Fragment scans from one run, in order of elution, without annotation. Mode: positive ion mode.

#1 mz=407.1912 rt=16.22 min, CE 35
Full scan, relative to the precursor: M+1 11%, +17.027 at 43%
162.199: 113
225.112: 203
245.225: 351
268.017: 103
285.203: 120
287.206: 157
306.271: 257
316.919: 180
325.939: 116
335.913: 100
349.294: 122
361.153: 99
372.142: 166
389.150: 563
390.036: 168
392.148: 534
396.069: 181
398.471: 999

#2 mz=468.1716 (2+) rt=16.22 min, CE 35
184.178: 33
202.112: 89
220.150: 999
449.993: 45

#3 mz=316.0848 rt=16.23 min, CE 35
227.034: 999
270.114: 25
298.239: 339
299.013: 277

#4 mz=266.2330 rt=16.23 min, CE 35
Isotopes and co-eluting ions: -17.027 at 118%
129.075: 26
132.920: 29
165.827: 56
167.189: 47
174.035: 73
200.184: 29
202.085: 526
203.006: 38
207.138: 48
222.096: 132
223.163: 67
224.227: 97
225.090: 30
238.041: 999
248.185: 139
248.949: 28
257.023: 174
257.767: 611

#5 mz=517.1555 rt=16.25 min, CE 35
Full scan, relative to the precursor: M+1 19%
163.148: 999
174.185: 30
237.240: 29
242.122: 83
245.150: 77
324.843: 538
354.223: 62
354.950: 116
388.108: 251
428.121: 48
437.219: 39
441.899: 50
473.184: 41
480.981: 29
498.352: 80
499.217: 135
501.682: 38
507.469: 59

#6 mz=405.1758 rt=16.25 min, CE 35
182.115: 123
225.218: 237
229.152: 349
242.902: 126
257.092: 157
258.201: 303
273.889: 394
275.223: 181
275.894: 242
330.049: 134
331.274: 172
332.269: 292
359.142: 378
361.031: 420
386.471: 281
387.146: 999
388.353: 304
395.990: 810

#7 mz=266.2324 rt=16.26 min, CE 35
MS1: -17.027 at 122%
166.072: 146
167.097: 62
174.175: 53
175.098: 51
194.946: 56
202.086: 570
202.984: 55
206.105: 54
207.211: 74
222.156: 147
224.154: 95
234.908: 68
238.050: 999
239.066: 121
248.151: 412
249.243: 95
258.281: 216
259.880: 58

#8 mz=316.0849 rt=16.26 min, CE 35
227.100: 999
270.044: 39
298.084: 256
298.841: 437

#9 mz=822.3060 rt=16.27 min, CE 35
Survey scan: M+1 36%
286.169: 180
303.371: 55
304.137: 531
321.206: 92
322.214: 999
338.329: 85
339.090: 404
466.299: 60
497.750: 77
642.213: 56
660.138: 91
669.013: 57
682.500: 49
755.990: 67
768.367: 49
786.295: 160
804.111: 622
804.774: 94

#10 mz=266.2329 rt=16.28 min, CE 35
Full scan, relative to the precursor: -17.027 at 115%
166.204: 174
167.163: 44
174.129: 61
175.025: 39
194.971: 52
201.966: 612
203.108: 64
207.126: 88
220.114: 56
222.107: 129
224.101: 91
224.928: 32
238.007: 999
239.141: 56
248.128: 149
249.141: 65
250.943: 47
258.307: 150

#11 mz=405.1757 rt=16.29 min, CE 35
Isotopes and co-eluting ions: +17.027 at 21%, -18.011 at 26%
175.104: 237
212.232: 254
258.068: 161
276.285: 154
306.178: 369
314.779: 135
323.839: 157
343.336: 330
359.253: 701
360.017: 218
369.112: 135
373.067: 343
377.310: 140
380.782: 148
381.825: 331
386.972: 513
392.481: 359
396.439: 999

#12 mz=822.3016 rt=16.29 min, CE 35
286.352: 251
304.291: 176
321.057: 196
322.240: 999
339.101: 377
484.276: 80
498.278: 100
602.815: 82
619.037: 77
630.184: 73
642.152: 82
677.934: 74
683.245: 112
725.760: 61
742.306: 59
749.474: 172
781.469: 105
804.350: 517

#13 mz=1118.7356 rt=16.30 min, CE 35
989.825: 390
1072.306: 999

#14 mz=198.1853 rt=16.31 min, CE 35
69.928: 22
84.118: 23
85.097: 52
91.045: 42
95.072: 609
97.055: 999
107.071: 677
114.047: 317
125.050: 220
152.169: 69
154.167: 37
156.168: 157
157.147: 34
163.164: 207
168.048: 21
180.178: 263

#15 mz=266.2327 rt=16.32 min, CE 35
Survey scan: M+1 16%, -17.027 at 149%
120.161: 63
166.147: 145
167.123: 112
174.094: 83
195.193: 85
196.080: 38
202.078: 689
207.148: 418
222.066: 172
223.117: 117
223.905: 38
224.981: 37
231.199: 33
238.019: 999
238.955: 109
248.176: 184
249.264: 39
258.218: 151

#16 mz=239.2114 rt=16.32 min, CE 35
109.059: 64
127.109: 36
133.101: 902
142.179: 38
143.129: 115
144.943: 134
153.072: 41
156.895: 46
172.873: 98
177.161: 249
185.089: 151
193.056: 259
195.120: 361
197.965: 420
203.896: 157
211.255: 380
221.272: 999
222.209: 212

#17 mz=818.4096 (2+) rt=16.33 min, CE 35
665.946: 118
680.080: 485
687.946: 116
722.667: 94
736.334: 430
736.972: 180
744.401: 156
778.005: 412
786.644: 999
800.741: 135
801.427: 104
808.435: 83
1065.550: 163
1164.652: 313
1165.707: 100
1221.479: 159
1222.500: 74
1358.536: 104

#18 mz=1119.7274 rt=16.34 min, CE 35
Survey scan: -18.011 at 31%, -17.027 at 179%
553.261: 498
987.770: 999

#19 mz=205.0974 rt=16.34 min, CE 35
188.055: 999

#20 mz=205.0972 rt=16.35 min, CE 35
188.053: 999

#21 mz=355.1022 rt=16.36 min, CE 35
145.095: 36
163.146: 999
193.102: 129
205.176: 21
310.081: 97
311.074: 21
337.179: 78
346.030: 119

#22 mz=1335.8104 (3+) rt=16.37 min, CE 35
1221.239: 298
1248.218: 385
1250.513: 309
1251.960: 357
1262.259: 358
1264.189: 273
1266.860: 298
1268.089: 274
1269.183: 358
1279.868: 487
1285.492: 961
1289.905: 512
1291.300: 999
1295.674: 368
1305.572: 368
1309.126: 382
1312.006: 700
1317.401: 274

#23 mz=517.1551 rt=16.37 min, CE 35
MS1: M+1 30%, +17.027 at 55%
163.140: 999
228.007: 87
268.266: 62
301.086: 60
317.175: 88
325.055: 270
338.161: 59
355.053: 415
397.301: 85
405.215: 60
444.689: 136
471.348: 103
480.492: 228
482.242: 77
493.430: 118
498.439: 237
499.238: 950
507.411: 127

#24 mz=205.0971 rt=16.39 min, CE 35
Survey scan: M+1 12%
188.080: 999

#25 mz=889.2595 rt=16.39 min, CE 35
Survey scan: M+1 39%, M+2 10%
287.285: 729
299.044: 220
329.233: 296
371.168: 128
383.001: 125
418.980: 999
433.241: 215
443.269: 176
448.998: 852
581.037: 525
594.911: 279
606.999: 121
610.374: 288
611.107: 512
724.670: 122
727.049: 623
742.766: 328
756.887: 659

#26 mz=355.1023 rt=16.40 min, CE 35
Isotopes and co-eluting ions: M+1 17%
157.162: 22
163.084: 999
193.174: 86
205.249: 52
290.854: 24
309.239: 42
310.092: 170
322.855: 29
332.004: 24
336.676: 73
337.360: 36
346.178: 77

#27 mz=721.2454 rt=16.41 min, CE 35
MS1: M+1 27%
205.192: 999
354.957: 28
481.135: 56
499.262: 82
516.556: 28
540.174: 23
541.338: 37
548.762: 91
588.968: 23
598.129: 24
651.424: 21
666.441: 29
699.490: 37
702.761: 22

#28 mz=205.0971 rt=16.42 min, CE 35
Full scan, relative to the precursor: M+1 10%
188.097: 999

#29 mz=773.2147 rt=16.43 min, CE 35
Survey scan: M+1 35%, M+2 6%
303.112: 399
345.107: 62
447.142: 32
449.057: 149
464.965: 999
491.250: 32
611.038: 342
626.955: 532
755.176: 34

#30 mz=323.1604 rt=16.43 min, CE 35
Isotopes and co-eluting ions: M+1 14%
129.169: 29
145.131: 40
161.181: 115
177.162: 999
259.993: 137
277.118: 47
305.075: 100

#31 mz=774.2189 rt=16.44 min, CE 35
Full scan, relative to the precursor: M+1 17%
303.328: 257
304.223: 307
370.293: 56
414.097: 76
447.188: 67
449.082: 59
450.155: 160
465.036: 663
466.019: 999
489.249: 74
594.198: 88
610.906: 173
612.063: 387
626.888: 335
627.984: 480
668.164: 71
735.846: 89
744.591: 68

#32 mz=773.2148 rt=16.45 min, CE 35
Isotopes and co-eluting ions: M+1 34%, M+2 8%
303.066: 412
345.194: 28
431.161: 23
447.207: 21
449.177: 102
464.990: 999
610.884: 363
626.911: 505

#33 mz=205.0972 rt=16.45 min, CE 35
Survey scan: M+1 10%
188.062: 999

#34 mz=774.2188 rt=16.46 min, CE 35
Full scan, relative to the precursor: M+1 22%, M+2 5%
303.090: 358
345.186: 38
369.273: 21
413.144: 36
447.101: 36
449.127: 137
464.960: 999
575.278: 20
593.080: 20
610.932: 463
626.983: 546
754.938: 42

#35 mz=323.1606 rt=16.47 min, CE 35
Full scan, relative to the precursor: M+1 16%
129.058: 23
130.163: 45
145.087: 39
177.070: 999
259.961: 157
277.070: 46
305.174: 96

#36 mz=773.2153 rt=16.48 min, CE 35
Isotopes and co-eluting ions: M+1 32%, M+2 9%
303.134: 414
345.155: 27
449.107: 100
465.109: 999
610.956: 375
626.895: 517

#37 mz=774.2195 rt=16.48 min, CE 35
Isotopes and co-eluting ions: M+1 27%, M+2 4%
303.189: 383
345.150: 34
413.162: 31
431.194: 23
447.158: 27
449.040: 131
465.002: 999
593.043: 22
610.876: 414
626.869: 566
755.020: 40

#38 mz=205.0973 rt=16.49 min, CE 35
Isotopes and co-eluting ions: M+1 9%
188.112: 999

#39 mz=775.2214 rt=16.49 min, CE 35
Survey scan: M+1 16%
285.014: 153
303.219: 224
304.161: 428
305.113: 171
314.861: 186
362.219: 121
433.270: 105
464.983: 600
466.020: 575
467.100: 746
610.967: 174
613.074: 526
627.240: 184
628.936: 999
695.067: 108
699.642: 94
700.394: 136
757.874: 200

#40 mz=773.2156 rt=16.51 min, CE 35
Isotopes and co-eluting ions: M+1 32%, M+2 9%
303.051: 384
345.158: 24
449.058: 106
465.000: 999
610.925: 343
626.949: 450
755.071: 20

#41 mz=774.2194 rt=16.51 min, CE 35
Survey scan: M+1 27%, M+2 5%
303.221: 546
304.246: 390
345.238: 93
413.096: 127
448.218: 99
449.085: 222
450.039: 293
465.010: 902
466.065: 867
611.004: 340
612.036: 672
626.988: 325
628.037: 999
650.946: 253
707.370: 91
716.777: 89
742.071: 119
763.458: 114

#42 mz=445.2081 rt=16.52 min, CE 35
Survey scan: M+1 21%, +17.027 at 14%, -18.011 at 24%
145.065: 183
163.062: 384
264.969: 234
265.971: 331
271.066: 171
282.892: 356
289.311: 294
297.248: 81
306.064: 100
307.073: 338
313.253: 83
324.961: 635
326.024: 999
384.986: 160
427.301: 202
432.408: 265
436.257: 176
437.131: 83

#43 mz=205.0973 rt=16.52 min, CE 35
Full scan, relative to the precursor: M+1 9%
188.092: 999

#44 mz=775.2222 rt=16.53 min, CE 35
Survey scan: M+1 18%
303.978: 316
304.962: 398
450.103: 205
464.977: 150
466.263: 761
467.135: 387
594.375: 110
612.074: 407
613.028: 523
627.932: 280
628.899: 999
643.077: 158
651.721: 113
652.536: 106
699.144: 215
708.320: 122
750.151: 158
757.881: 106

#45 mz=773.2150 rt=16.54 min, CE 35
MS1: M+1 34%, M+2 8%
303.173: 460
345.070: 32
449.121: 74
465.040: 999
611.010: 345
626.892: 475

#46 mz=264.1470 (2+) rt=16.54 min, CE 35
98.145: 41
115.139: 123
220.319: 23
223.252: 52
255.744: 999
305.082: 38
413.133: 323
414.172: 31
439.186: 49

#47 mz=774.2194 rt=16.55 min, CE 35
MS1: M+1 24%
303.140: 350
304.162: 246
414.297: 114
449.111: 238
450.163: 174
465.164: 759
465.981: 999
553.266: 107
593.125: 174
610.807: 162
611.959: 671
626.749: 156
627.891: 748
642.281: 96
688.807: 97
735.411: 112
755.361: 104
765.151: 101

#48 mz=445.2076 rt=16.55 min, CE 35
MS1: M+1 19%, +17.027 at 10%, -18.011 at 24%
145.014: 245
145.930: 124
163.049: 267
248.110: 83
257.318: 74
266.198: 122
272.046: 104
289.098: 153
289.871: 149
306.751: 76
307.931: 68
325.231: 704
326.083: 999
343.048: 97
385.147: 71
409.212: 110
427.197: 231
435.877: 107

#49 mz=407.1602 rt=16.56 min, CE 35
177.087: 22
245.141: 999
332.083: 39

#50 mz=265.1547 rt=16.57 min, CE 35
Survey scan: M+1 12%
89.110: 45
98.032: 27
114.093: 99
115.120: 85
152.167: 65
177.048: 630
206.089: 197
248.124: 999
256.126: 125
256.735: 23

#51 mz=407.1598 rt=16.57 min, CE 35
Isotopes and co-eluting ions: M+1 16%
245.135: 999
332.075: 32

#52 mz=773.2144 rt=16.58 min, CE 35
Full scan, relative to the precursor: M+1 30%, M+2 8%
303.172: 482
431.263: 23
448.904: 92
465.076: 999
491.077: 22
557.065: 26
592.722: 34
610.985: 414
626.854: 496
737.094: 26
754.414: 41
755.076: 61

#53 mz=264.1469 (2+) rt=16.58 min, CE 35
98.171: 42
115.180: 106
223.239: 49
255.710: 999
305.220: 40
413.171: 292
439.099: 60

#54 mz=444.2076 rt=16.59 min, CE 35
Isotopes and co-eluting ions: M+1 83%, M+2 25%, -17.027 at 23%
136.180: 57
145.002: 160
162.961: 336
247.010: 82
255.982: 27
264.808: 399
271.026: 136
282.122: 34
286.210: 31
288.807: 165
298.149: 52
313.233: 41
325.097: 999
342.204: 29
408.301: 35
426.136: 190
427.029: 30
435.183: 75

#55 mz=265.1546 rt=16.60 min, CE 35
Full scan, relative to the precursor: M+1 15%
89.127: 39
114.138: 138
152.102: 71
177.062: 684
248.152: 999

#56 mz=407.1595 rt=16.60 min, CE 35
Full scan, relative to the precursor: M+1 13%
177.126: 22
245.087: 999
332.118: 39

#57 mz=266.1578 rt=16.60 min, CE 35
114.088: 73
115.144: 93
116.159: 24
152.081: 34
153.157: 35
177.059: 213
178.157: 441
206.186: 33
207.219: 157
249.094: 999

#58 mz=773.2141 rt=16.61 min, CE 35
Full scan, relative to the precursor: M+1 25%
303.106: 252
327.327: 22
345.185: 37
413.226: 25
449.036: 100
465.103: 999
592.606: 64
611.054: 418
626.422: 83
627.029: 371
744.609: 38
754.246: 106
755.318: 69

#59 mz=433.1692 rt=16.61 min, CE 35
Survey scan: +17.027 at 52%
219.150: 95
271.143: 145
303.363: 159
315.211: 77
318.236: 79
331.181: 70
343.405: 110
354.172: 89
355.102: 73
357.390: 128
361.335: 84
367.368: 78
386.975: 85
397.170: 312
403.278: 69
414.485: 829
415.375: 999
424.097: 151

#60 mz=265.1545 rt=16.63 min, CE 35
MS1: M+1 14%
114.145: 114
152.165: 59
177.116: 637
206.217: 173
248.181: 999

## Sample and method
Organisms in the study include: Solanum lycopersicum, Solanum peruvianum, Solanum pennellii, Solanum galapagense
Acquired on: LTQ-FT (Thermo Fisher Scientific)
Sample: cultivar: LA1408; tissue: fruit; organism: Solanum galapagense
Data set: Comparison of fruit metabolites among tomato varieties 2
